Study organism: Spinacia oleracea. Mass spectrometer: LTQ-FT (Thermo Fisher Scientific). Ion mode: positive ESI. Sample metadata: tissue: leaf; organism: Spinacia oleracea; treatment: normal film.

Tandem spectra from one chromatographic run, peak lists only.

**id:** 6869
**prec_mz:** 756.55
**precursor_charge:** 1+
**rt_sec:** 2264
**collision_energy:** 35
M/Z | Relative [%]
----- | -----
345.91 | 14
358.33 | 5
415.24 | 6
447.26 | 7
472.37 | 9
478.44 | 100
496.35 | 57
500.40 | 48
518.47 | 5
573.67 | 4
593.64 | 8
594.48 | 9
611.34 | 9
629.36 | 28
658.04 | 7
723.30 | 12
739.28 | 18

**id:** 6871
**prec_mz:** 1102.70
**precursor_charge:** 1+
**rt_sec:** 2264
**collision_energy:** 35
M/Z | Relative [%]
----- | -----
340.20 | 5
391.38 | 6
485.35 | 12
486.37 | 12
536.02 | 4
607.26 | 9
608.27 | 10
647.25 | 12
648.32 | 24
665.16 | 57
666.30 | 100
834.23 | 5
892.36 | 5
893.29 | 5
971.40 | 5
1044.29 | 23
1084.50 | 38

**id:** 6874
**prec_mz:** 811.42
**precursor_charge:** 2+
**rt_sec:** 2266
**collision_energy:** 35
M/Z | Relative [%]
----- | -----
666.12 | 25
666.89 | 9
680.14 | 63
680.98 | 15
722.66 | 14
723.38 | 6
727.71 | 5
736.65 | 100
737.46 | 21
788.17 | 14
789.09 | 5
793.45 | 10
1065.48 | 8
1066.41 | 5
1164.41 | 14
1165.45 | 19
1166.46 | 6
1221.51 | 6
1222.47 | 8

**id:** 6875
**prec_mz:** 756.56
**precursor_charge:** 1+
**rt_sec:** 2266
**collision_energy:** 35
M/Z | Relative [%]
----- | -----
257.45 | 10
363.09 | 7
476.56 | 5
478.34 | 77
491.46 | 5
496.35 | 100
500.40 | 44
517.21 | 11
523.13 | 7
573.52 | 13
631.17 | 8
658.37 | 4
681.76 | 4
685.41 | 6
712.80 | 12
725.00 | 13

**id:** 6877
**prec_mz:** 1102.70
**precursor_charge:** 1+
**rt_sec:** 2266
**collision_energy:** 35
M/Z | Relative [%]
----- | -----
339.17 | 8
485.24 | 16
486.24 | 23
487.20 | 6
504.23 | 6
505.25 | 5
607.41 | 9
608.28 | 7
632.37 | 5
647.29 | 27
648.35 | 33
665.19 | 84
666.23 | 100
746.36 | 5
835.38 | 6
891.70 | 6
892.41 | 9
893.33 | 5
989.45 | 6
1044.36 | 28
1083.45 | 7
1084.48 | 40

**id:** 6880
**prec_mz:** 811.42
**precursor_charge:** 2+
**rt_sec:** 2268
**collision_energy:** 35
M/Z | Relative [%]
----- | -----
666.06 | 21
666.87 | 5
679.77 | 39
680.53 | 43
722.64 | 19
727.64 | 8
736.57 | 100
737.47 | 18
787.76 | 10
788.57 | 11
793.20 | 10
994.33 | 5
1065.35 | 8
1066.31 | 6
1164.43 | 20
1165.44 | 16
1221.45 | 10
1222.49 | 9

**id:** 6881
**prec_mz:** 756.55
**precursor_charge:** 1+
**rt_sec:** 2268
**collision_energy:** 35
M/Z | Relative [%]
----- | -----
259.16 | 8
414.05 | 13
418.97 | 8
468.70 | 9
477.27 | 15
478.27 | 76
496.50 | 100
500.34 | 35
518.14 | 20
533.34 | 7
573.33 | 6
601.73 | 12
615.42 | 15
643.43 | 6
738.42 | 20

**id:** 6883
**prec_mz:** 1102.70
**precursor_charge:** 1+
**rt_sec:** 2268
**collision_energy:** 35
M/Z | Relative [%]
----- | -----
339.18 | 7
485.29 | 23
486.27 | 25
487.35 | 5
504.13 | 6
505.29 | 5
514.41 | 4
607.22 | 9
608.29 | 12
647.18 | 24
648.23 | 25
665.24 | 81
666.22 | 100
875.21 | 4
892.36 | 11
893.35 | 7
971.61 | 5
989.49 | 6
1044.20 | 35
1083.49 | 12
1084.47 | 39

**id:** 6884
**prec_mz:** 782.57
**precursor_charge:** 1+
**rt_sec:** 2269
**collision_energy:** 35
M/Z | Relative [%]
----- | -----
330.43 | 4
355.45 | 9
359.51 | 5
500.39 | 8
504.16 | 4
518.21 | 7
522.11 | 4
599.20 | 5
599.86 | 4
637.48 | 9
641.46 | 100
699.37 | 6
708.41 | 4
722.32 | 23
723.21 | 4

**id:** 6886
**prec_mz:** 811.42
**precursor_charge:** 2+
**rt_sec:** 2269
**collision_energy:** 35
M/Z | Relative [%]
----- | -----
666.09 | 22
667.04 | 5
679.73 | 28
680.41 | 50
722.33 | 7
723.00 | 14
727.68 | 5
736.59 | 100
737.56 | 18
787.74 | 6
788.48 | 13
794.01 | 5
994.34 | 4
1065.41 | 7
1066.40 | 8
1164.41 | 16
1165.48 | 15
1166.49 | 5
1221.38 | 8
1222.48 | 10

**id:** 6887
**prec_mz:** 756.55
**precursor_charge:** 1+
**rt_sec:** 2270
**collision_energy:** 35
M/Z | Relative [%]
----- | -----
409.92 | 9
412.14 | 10
441.01 | 12
451.99 | 10
453.11 | 9
478.37 | 24
496.37 | 100
500.39 | 73
518.31 | 13
530.45 | 12
573.34 | 11
651.29 | 10
666.35 | 5
697.36 | 7
713.49 | 13
738.08 | 6
738.68 | 6

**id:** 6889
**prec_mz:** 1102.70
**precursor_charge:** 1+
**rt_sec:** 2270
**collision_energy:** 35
M/Z | Relative [%]
----- | -----
339.19 | 7
340.18 | 5
485.31 | 23
486.22 | 20
536.26 | 5
607.07 | 10
608.25 | 12
647.21 | 29
648.36 | 30
665.27 | 100
666.26 | 87
892.32 | 9
893.16 | 8
971.52 | 8
989.23 | 6
1043.59 | 6
1044.49 | 27
1083.54 | 8
1084.54 | 36

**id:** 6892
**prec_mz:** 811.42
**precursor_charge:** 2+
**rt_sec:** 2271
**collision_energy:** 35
M/Z | Relative [%]
----- | -----
308.30 | 4
666.09 | 22
679.85 | 34
680.47 | 39
722.39 | 9
723.05 | 14
727.62 | 4
736.59 | 100
737.56 | 20
788.14 | 15
789.10 | 5
793.09 | 6
794.04 | 5
994.36 | 4
1065.37 | 12
1066.48 | 5
1164.42 | 19
1165.46 | 18
1166.49 | 5
1221.48 | 8
1222.46 | 11

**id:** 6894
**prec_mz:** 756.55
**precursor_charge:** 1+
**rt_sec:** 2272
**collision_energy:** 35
M/Z | Relative [%]
----- | -----
253.31 | 6
313.22 | 5
475.36 | 8
478.24 | 19
496.35 | 44
500.29 | 100
504.55 | 10
519.36 | 11
588.81 | 9
592.27 | 18
724.10 | 5

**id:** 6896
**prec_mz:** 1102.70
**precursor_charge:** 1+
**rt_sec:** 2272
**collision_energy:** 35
M/Z | Relative [%]
----- | -----
339.07 | 8
485.29 | 23
486.28 | 28
487.10 | 7
504.19 | 9
514.23 | 6
607.38 | 11
608.36 | 9
647.23 | 26
648.23 | 28
665.26 | 100
666.35 | 95
745.68 | 5
891.38 | 6
892.38 | 12
893.30 | 6
970.46 | 5
971.49 | 5
1043.34 | 9
1044.34 | 21
1083.40 | 9
1084.46 | 33

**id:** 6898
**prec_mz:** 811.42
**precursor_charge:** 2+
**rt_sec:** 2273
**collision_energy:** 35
M/Z | Relative [%]
----- | -----
666.12 | 25
680.01 | 72
680.97 | 10
722.58 | 19
727.67 | 5
736.56 | 100
737.39 | 21
787.70 | 10
788.33 | 10
793.17 | 7
994.38 | 4
1065.32 | 9
1066.36 | 7
1164.43 | 18
1165.41 | 13
1221.44 | 9
1222.44 | 7

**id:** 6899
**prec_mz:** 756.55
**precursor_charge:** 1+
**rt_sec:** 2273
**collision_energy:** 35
M/Z | Relative [%]
----- | -----
441.24 | 33
456.23 | 28
473.31 | 8
478.21 | 81
493.36 | 16
496.02 | 29
500.31 | 100
518.33 | 23
573.44 | 40
594.23 | 9
612.31 | 11
615.38 | 20
658.50 | 18
697.19 | 27
713.24 | 16
737.33 | 19
738.57 | 37

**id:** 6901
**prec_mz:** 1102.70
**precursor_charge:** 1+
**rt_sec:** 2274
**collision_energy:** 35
M/Z | Relative [%]
----- | -----
339.16 | 11
485.24 | 29
486.27 | 24
487.23 | 6
504.12 | 5
514.43 | 4
607.22 | 11
608.26 | 8
633.21 | 4
647.23 | 23
648.36 | 27
665.21 | 81
666.21 | 100
746.29 | 5
892.31 | 12
893.33 | 7
989.33 | 5
1043.62 | 9
1044.46 | 26
1074.62 | 5
1083.68 | 12
1084.57 | 43

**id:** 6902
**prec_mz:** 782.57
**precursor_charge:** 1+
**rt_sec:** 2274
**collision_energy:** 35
M/Z | Relative [%]
----- | -----
355.38 | 14
500.21 | 5
504.36 | 11
641.47 | 100
708.30 | 14
722.38 | 8

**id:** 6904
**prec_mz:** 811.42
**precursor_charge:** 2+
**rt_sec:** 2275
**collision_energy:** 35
M/Z | Relative [%]
----- | -----
308.22 | 4
666.06 | 23
666.91 | 5
680.04 | 65
680.96 | 16
722.62 | 14
723.39 | 5
727.66 | 7
736.60 | 100
737.39 | 18
788.12 | 14
793.26 | 8
1065.41 | 6
1066.43 | 7
1164.43 | 20
1165.43 | 16
1166.47 | 5
1221.51 | 8
1222.46 | 7

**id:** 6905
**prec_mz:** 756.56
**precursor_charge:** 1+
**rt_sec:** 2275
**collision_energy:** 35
M/Z | Relative [%]
----- | -----
269.85 | 13
318.56 | 11
417.07 | 16
418.91 | 9
441.28 | 16
469.43 | 9
478.03 | 67
478.66 | 58
496.07 | 14
500.31 | 100
514.43 | 25
517.88 | 28
573.36 | 50
584.51 | 12
594.24 | 7
604.42 | 12
615.47 | 33
655.03 | 9
658.63 | 8
679.29 | 16
684.90 | 33
738.42 | 9

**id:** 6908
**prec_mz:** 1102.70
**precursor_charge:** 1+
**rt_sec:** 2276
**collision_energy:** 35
M/Z | Relative [%]
----- | -----
339.22 | 7
391.16 | 4
485.25 | 11
486.20 | 23
504.14 | 4
607.27 | 10
608.31 | 8
647.30 | 21
648.25 | 24
665.24 | 60
666.24 | 100
892.44 | 8
893.16 | 7
989.33 | 4
1044.31 | 19
1083.72 | 11
1084.53 | 34

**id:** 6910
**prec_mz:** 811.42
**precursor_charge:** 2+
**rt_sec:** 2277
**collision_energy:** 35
M/Z | Relative [%]
----- | -----
666.08 | 30
666.94 | 7
680.12 | 83
680.99 | 17
722.65 | 24
727.65 | 7
736.21 | 55
736.98 | 100
788.17 | 20
789.07 | 6
792.97 | 7
793.72 | 8
994.36 | 6
995.40 | 6
1065.39 | 11
1066.37 | 8
1164.43 | 23
1165.40 | 19
1166.38 | 7
1221.40 | 9
1222.48 | 15
1223.52 | 5

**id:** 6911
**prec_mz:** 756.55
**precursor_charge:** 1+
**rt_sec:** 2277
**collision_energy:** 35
M/Z | Relative [%]
----- | -----
422.23 | 15
432.31 | 8
478.33 | 52
496.36 | 100
500.21 | 64
573.34 | 21
608.57 | 6
615.43 | 12
626.29 | 10
674.12 | 7
738.65 | 14
739.35 | 5

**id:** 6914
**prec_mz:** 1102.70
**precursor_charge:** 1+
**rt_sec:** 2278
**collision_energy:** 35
M/Z | Relative [%]
----- | -----
339.17 | 10
372.20 | 6
391.27 | 6
392.22 | 7
485.23 | 22
486.23 | 20
487.26 | 4
504.27 | 5
607.23 | 11
608.27 | 8
647.24 | 26
648.31 | 32
665.24 | 100
666.34 | 92
746.15 | 5
892.51 | 10
893.32 | 6
989.37 | 5
1043.24 | 6
1044.48 | 26
1083.45 | 10
1084.51 | 40

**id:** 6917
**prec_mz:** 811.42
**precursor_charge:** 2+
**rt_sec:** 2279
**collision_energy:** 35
M/Z | Relative [%]
----- | -----
666.16 | 38
667.06 | 8
679.78 | 50
680.39 | 71
681.50 | 6
722.71 | 30
723.53 | 9
727.98 | 10
736.33 | 63
736.98 | 100
788.04 | 23
788.83 | 6
793.53 | 12
994.41 | 7
995.45 | 5
1065.42 | 16
1066.38 | 12
1164.47 | 31
1165.51 | 26
1166.48 | 6
1221.39 | 18
1222.37 | 17

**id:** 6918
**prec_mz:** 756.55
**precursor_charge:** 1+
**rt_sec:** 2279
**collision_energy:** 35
M/Z | Relative [%]
----- | -----
236.00 | 4
386.34 | 12
478.23 | 100
496.55 | 61
500.54 | 66
518.36 | 30
552.50 | 8
571.47 | 11
573.25 | 5
582.99 | 9
615.54 | 11
629.08 | 15

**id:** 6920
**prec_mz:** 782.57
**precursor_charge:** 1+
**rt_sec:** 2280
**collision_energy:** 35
M/Z | Relative [%]
----- | -----
355.32 | 20
500.41 | 5
504.36 | 6
518.52 | 6
599.51 | 7
641.44 | 100
707.62 | 4
708.88 | 5
722.42 | 7
723.23 | 6
764.38 | 4

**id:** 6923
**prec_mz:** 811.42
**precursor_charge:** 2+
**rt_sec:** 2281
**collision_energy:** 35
M/Z | Relative [%]
----- | -----
666.09 | 21
666.96 | 4
680.04 | 67
680.92 | 16
722.62 | 16
727.63 | 5
736.57 | 100
737.43 | 18
788.17 | 13
793.15 | 8
994.45 | 5
1065.39 | 8
1066.41 | 6
1164.49 | 18
1165.50 | 16
1221.45 | 10
1222.51 | 6

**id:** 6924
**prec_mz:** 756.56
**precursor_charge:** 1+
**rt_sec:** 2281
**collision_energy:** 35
M/Z | Relative [%]
----- | -----
399.40 | 10
458.30 | 15
470.55 | 8
478.20 | 57
492.25 | 4
496.34 | 100
500.25 | 59
518.15 | 12
573.45 | 26
575.29 | 18
615.31 | 13
645.08 | 6
684.63 | 13
738.41 | 33

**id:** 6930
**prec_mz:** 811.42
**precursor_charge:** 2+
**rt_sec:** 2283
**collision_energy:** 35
M/Z | Relative [%]
----- | -----
665.80 | 15
666.46 | 9
680.00 | 67
680.90 | 14
722.54 | 23
723.43 | 4
727.55 | 6
736.56 | 100
737.52 | 14
788.03 | 18
793.08 | 9
793.94 | 5
994.37 | 6
995.38 | 4
1065.37 | 8
1066.43 | 7
1164.51 | 18
1165.42 | 12
1166.43 | 4
1221.42 | 10
1222.41 | 8

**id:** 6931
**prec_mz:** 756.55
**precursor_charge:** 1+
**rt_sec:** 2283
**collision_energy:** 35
M/Z | Relative [%]
----- | -----
260.20 | 8
392.24 | 12
473.89 | 16
477.09 | 8
478.45 | 100
496.39 | 55
500.29 | 43
518.22 | 6
573.54 | 11
583.41 | 13
609.01 | 5
615.88 | 6
638.86 | 7
673.45 | 25
681.73 | 53
695.66 | 19
711.34 | 7
712.96 | 11

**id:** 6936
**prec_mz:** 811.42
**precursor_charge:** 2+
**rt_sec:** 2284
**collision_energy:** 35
M/Z | Relative [%]
----- | -----
665.77 | 13
666.53 | 15
680.02 | 71
680.95 | 10
722.34 | 7
723.00 | 10
727.68 | 6
736.59 | 100
737.41 | 14
788.07 | 16
793.11 | 8
994.40 | 5
1065.38 | 8
1066.42 | 5
1164.42 | 17
1165.47 | 13
1221.44 | 11
1222.49 | 7

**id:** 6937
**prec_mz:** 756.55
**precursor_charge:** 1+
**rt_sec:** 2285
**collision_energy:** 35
M/Z | Relative [%]
----- | -----
453.03 | 10
477.26 | 14
478.29 | 27
491.97 | 18
495.71 | 58
496.38 | 100
500.29 | 50
505.63 | 21
518.34 | 15
521.44 | 10
554.59 | 9
573.34 | 44
575.23 | 9
615.39 | 26
626.47 | 6
643.53 | 9
683.51 | 6
721.40 | 5

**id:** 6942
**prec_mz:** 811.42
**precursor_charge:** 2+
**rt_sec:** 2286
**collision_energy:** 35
M/Z | Relative [%]
----- | -----
666.09 | 25
666.97 | 6
680.07 | 73
680.91 | 13
722.63 | 17
727.68 | 7
736.54 | 100
737.39 | 21
788.06 | 17
788.86 | 4
793.15 | 7
994.40 | 5
1065.33 | 9
1066.40 | 6
1164.46 | 19
1165.43 | 15
1166.43 | 5
1221.44 | 10
1222.47 | 8

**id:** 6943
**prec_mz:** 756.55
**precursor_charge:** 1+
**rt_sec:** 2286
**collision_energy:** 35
M/Z | Relative [%]
----- | -----
285.13 | 16
478.27 | 69
496.33 | 78
500.14 | 100
592.24 | 40
738.49 | 18

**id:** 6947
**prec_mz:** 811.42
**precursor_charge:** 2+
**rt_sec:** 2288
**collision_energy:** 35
M/Z | Relative [%]
----- | -----
665.77 | 13
666.52 | 16
680.09 | 70
681.04 | 12
722.32 | 7
723.03 | 14
727.64 | 7
736.58 | 100
737.42 | 16
787.75 | 8
788.36 | 12
793.30 | 5
1065.34 | 8
1066.35 | 7
1164.44 | 19
1165.47 | 18
1166.43 | 5
1221.48 | 9
1222.48 | 10

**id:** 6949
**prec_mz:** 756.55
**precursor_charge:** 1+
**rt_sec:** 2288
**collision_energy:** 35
M/Z | Relative [%]
----- | -----
362.41 | 4
389.40 | 7
419.41 | 26
445.85 | 7
466.05 | 8
477.04 | 13
478.29 | 42
482.71 | 15
491.04 | 5
496.21 | 100
500.32 | 57
573.51 | 26
618.30 | 7
625.45 | 50
665.23 | 17
683.21 | 6

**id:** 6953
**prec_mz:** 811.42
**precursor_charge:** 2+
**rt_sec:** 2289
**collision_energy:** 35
M/Z | Relative [%]
----- | -----
665.76 | 13
666.51 | 16
680.06 | 60
680.94 | 12
722.60 | 17
727.68 | 6
728.45 | 5
736.60 | 100
737.38 | 25
788.08 | 15
788.95 | 4
793.19 | 7
794.01 | 4
994.33 | 5
1065.41 | 7
1066.41 | 7
1164.47 | 16
1165.49 | 16
1166.45 | 7
1221.46 | 10
1222.54 | 9

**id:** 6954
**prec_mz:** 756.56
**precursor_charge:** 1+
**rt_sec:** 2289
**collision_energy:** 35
M/Z | Relative [%]
----- | -----
419.58 | 6
478.43 | 35
496.31 | 40
500.33 | 100
571.45 | 7
573.36 | 9
580.21 | 7
581.31 | 9
615.03 | 7
635.35 | 4
681.68 | 29
697.22 | 6

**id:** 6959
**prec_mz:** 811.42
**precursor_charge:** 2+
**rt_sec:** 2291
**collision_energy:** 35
M/Z | Relative [%]
----- | -----
665.80 | 15
666.54 | 18
680.05 | 70
680.96 | 16
722.35 | 11
723.07 | 17
727.60 | 8
728.60 | 4
736.58 | 100
737.48 | 24
788.08 | 15
793.05 | 6
793.85 | 6
994.34 | 4
1065.38 | 10
1066.44 | 8
1164.42 | 17
1165.48 | 18
1166.58 | 6
1221.50 | 12
1222.51 | 10

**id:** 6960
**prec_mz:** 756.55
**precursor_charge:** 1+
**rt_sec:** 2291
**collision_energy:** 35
M/Z | Relative [%]
----- | -----
264.14 | 24
319.26 | 16
344.27 | 18
474.32 | 5
478.48 | 41
496.32 | 100
500.33 | 100
518.32 | 16
531.41 | 6
557.36 | 10
572.13 | 6
573.64 | 6
601.49 | 8
615.58 | 14
625.41 | 4
665.29 | 8
667.33 | 6
698.56 | 25
710.13 | 29
719.86 | 24
722.09 | 7
737.78 | 8

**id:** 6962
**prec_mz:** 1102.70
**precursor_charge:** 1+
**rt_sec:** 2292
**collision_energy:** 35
M/Z | Relative [%]
----- | -----
339.20 | 11
485.28 | 25
486.32 | 27
487.29 | 10
504.14 | 12
514.32 | 4
535.91 | 5
607.28 | 10
608.24 | 11
633.18 | 5
647.33 | 31
648.29 | 30
665.21 | 91
666.34 | 100
892.30 | 11
893.25 | 7
971.36 | 8
989.58 | 6
1043.45 | 11
1044.44 | 23
1083.46 | 11
1084.52 | 45

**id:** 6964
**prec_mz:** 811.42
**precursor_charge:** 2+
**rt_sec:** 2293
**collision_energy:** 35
M/Z | Relative [%]
----- | -----
308.12 | 4
666.04 | 25
679.75 | 35
680.45 | 46
722.38 | 8
723.04 | 12
727.64 | 6
728.49 | 5
736.55 | 100
737.55 | 19
788.12 | 12
788.94 | 5
793.12 | 7
994.51 | 6
1065.38 | 8
1066.40 | 6
1164.44 | 20
1165.45 | 17
1166.39 | 6
1221.44 | 10
1222.50 | 9
1223.49 | 4

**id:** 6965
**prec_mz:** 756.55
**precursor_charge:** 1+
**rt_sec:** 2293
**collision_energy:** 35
M/Z | Relative [%]
----- | -----
313.14 | 6
346.95 | 7
465.56 | 31
473.08 | 19
478.29 | 59
496.55 | 100
500.29 | 60
520.01 | 11
551.51 | 5
573.67 | 12
576.12 | 19
593.49 | 8
605.08 | 21
615.33 | 21
652.43 | 15
710.19 | 14
721.36 | 11
727.55 | 14
737.88 | 8

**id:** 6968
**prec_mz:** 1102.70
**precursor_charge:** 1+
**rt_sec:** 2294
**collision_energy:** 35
M/Z | Relative [%]
----- | -----
339.16 | 7
391.40 | 9
485.19 | 23
486.22 | 19
487.26 | 10
504.05 | 6
598.19 | 6
607.25 | 10
608.29 | 9
647.31 | 29
648.32 | 31
665.22 | 76
666.26 | 100
860.29 | 5
892.31 | 8
893.35 | 8
971.41 | 5
989.38 | 7
1043.63 | 6
1044.39 | 27
1083.72 | 9
1084.69 | 30

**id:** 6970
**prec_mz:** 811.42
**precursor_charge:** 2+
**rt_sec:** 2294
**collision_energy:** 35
M/Z | Relative [%]
----- | -----
308.24 | 6
666.10 | 33
666.90 | 10
680.10 | 100
680.96 | 17
722.63 | 26
723.47 | 4
727.79 | 11
736.25 | 64
736.99 | 100
787.83 | 10
788.53 | 21
793.64 | 11
994.40 | 7
1065.40 | 12
1066.38 | 8
1164.51 | 24
1165.50 | 23
1166.47 | 7
1221.48 | 12
1222.48 | 14
1223.55 | 5

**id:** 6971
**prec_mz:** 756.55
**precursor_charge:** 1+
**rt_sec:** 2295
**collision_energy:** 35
M/Z | Relative [%]
----- | -----
267.28 | 14
297.99 | 15
310.21 | 9
421.49 | 14
432.13 | 18
441.58 | 8
456.53 | 10
478.32 | 100
492.40 | 10
496.34 | 50
500.46 | 92
518.45 | 7
573.24 | 10
615.09 | 35
625.28 | 69
697.98 | 11
704.48 | 10
710.36 | 12

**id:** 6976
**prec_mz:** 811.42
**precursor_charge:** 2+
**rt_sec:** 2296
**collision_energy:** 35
M/Z | Relative [%]
----- | -----
665.72 | 14
666.46 | 16
679.72 | 32
680.42 | 42
722.60 | 15
727.58 | 6
736.52 | 100
737.47 | 14
788.07 | 18
793.08 | 7
994.33 | 6
1065.39 | 9
1066.39 | 7
1164.42 | 17
1165.48 | 13
1166.50 | 4
1221.47 | 10
1222.50 | 10

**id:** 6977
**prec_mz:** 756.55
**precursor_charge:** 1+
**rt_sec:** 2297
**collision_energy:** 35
M/Z | Relative [%]
----- | -----
359.18 | 5
478.34 | 81
496.46 | 48
500.40 | 100
537.55 | 4
573.21 | 14
681.85 | 7
697.42 | 7
700.46 | 7
715.45 | 49
716.66 | 6
719.60 | 7
738.44 | 9

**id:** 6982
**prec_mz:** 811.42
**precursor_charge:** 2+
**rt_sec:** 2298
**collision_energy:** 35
M/Z | Relative [%]
----- | -----
666.05 | 21
666.87 | 4
679.71 | 30
680.47 | 47
722.64 | 18
723.42 | 5
727.78 | 6
736.63 | 100
737.40 | 18
788.13 | 14
793.55 | 9
1065.40 | 9
1066.38 | 5
1164.49 | 17
1165.49 | 15
1166.50 | 5
1221.45 | 8
1222.44 | 9

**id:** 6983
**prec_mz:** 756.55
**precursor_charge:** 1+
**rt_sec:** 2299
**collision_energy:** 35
M/Z | Relative [%]
----- | -----
255.47 | 5
419.22 | 13
441.37 | 5
471.06 | 8
478.22 | 100
496.24 | 18
500.28 | 79
505.33 | 9
571.47 | 12
573.41 | 25
581.67 | 10
615.56 | 11
631.37 | 4
667.56 | 10
697.47 | 11
698.60 | 8
711.66 | 5

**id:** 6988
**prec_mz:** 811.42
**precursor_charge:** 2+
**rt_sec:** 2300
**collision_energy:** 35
M/Z | Relative [%]
----- | -----
308.19 | 4
665.74 | 10
666.47 | 22
680.07 | 76
681.01 | 14
722.42 | 10
723.11 | 13
727.54 | 5
736.56 | 100
737.40 | 28
788.19 | 20
788.94 | 5
793.70 | 9
1065.35 | 8
1066.46 | 7
1164.48 | 18
1165.42 | 17
1166.55 | 5
1221.53 | 9
1222.47 | 10

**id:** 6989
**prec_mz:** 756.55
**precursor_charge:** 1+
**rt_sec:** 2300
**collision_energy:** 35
M/Z | Relative [%]
----- | -----
478.42 | 59
496.58 | 30
499.74 | 57
500.38 | 100
510.24 | 16
573.13 | 16
594.26 | 25
615.14 | 15
615.97 | 15
616.78 | 30
629.92 | 15
737.69 | 25
738.45 | 26

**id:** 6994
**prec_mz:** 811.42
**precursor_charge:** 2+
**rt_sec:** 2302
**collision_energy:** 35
M/Z | Relative [%]
----- | -----
666.03 | 22
666.87 | 6
680.08 | 74
681.09 | 9
722.30 | 8
722.99 | 13
736.56 | 100
737.55 | 21
787.74 | 6
788.46 | 11
793.00 | 6
794.06 | 5
1065.38 | 7
1066.39 | 7
1164.46 | 19
1165.40 | 14
1221.57 | 11
1222.57 | 8

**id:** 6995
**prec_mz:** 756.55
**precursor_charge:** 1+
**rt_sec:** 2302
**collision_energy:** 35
M/Z | Relative [%]
----- | -----
297.09 | 12
478.21 | 58
496.37 | 43
500.40 | 100
626.31 | 12
697.52 | 21

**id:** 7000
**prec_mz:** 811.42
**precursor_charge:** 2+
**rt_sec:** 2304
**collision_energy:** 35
M/Z | Relative [%]
----- | -----
666.04 | 18
666.93 | 6
679.72 | 31
680.32 | 42
680.97 | 13
722.29 | 8
723.01 | 16
727.68 | 5
736.59 | 100
737.45 | 19
788.10 | 17
793.58 | 8
1065.36 | 8
1066.39 | 7
1164.44 | 19
1165.43 | 17
1166.43 | 6
1221.49 | 10
1222.48 | 7

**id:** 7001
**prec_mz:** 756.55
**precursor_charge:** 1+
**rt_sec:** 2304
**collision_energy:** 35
M/Z | Relative [%]
----- | -----
334.99 | 5
419.13 | 5
475.06 | 12
478.32 | 29
491.13 | 4
493.38 | 6
496.23 | 36
500.46 | 100
520.72 | 11
528.23 | 11
548.44 | 9
573.30 | 23
584.19 | 4
615.18 | 10
737.87 | 8
738.55 | 8

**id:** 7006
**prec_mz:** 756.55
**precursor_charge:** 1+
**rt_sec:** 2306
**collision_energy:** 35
M/Z | Relative [%]
----- | -----
258.12 | 6
307.11 | 11
313.63 | 11
337.40 | 9
338.35 | 9
478.25 | 44
491.26 | 6
496.18 | 100
500.25 | 82
502.68 | 8
504.44 | 5
573.46 | 11
591.50 | 22
615.36 | 7
659.22 | 8
681.28 | 6

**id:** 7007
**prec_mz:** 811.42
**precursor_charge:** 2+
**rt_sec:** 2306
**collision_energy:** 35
M/Z | Relative [%]
----- | -----
666.06 | 21
666.98 | 6
680.03 | 62
680.91 | 16
722.59 | 19
723.40 | 5
727.61 | 6
728.46 | 4
736.54 | 100
737.41 | 22
787.76 | 6
788.53 | 11
792.99 | 5
793.72 | 6
994.39 | 5
1065.37 | 8
1066.33 | 8
1164.49 | 20
1165.47 | 14
1221.47 | 11
1222.52 | 8
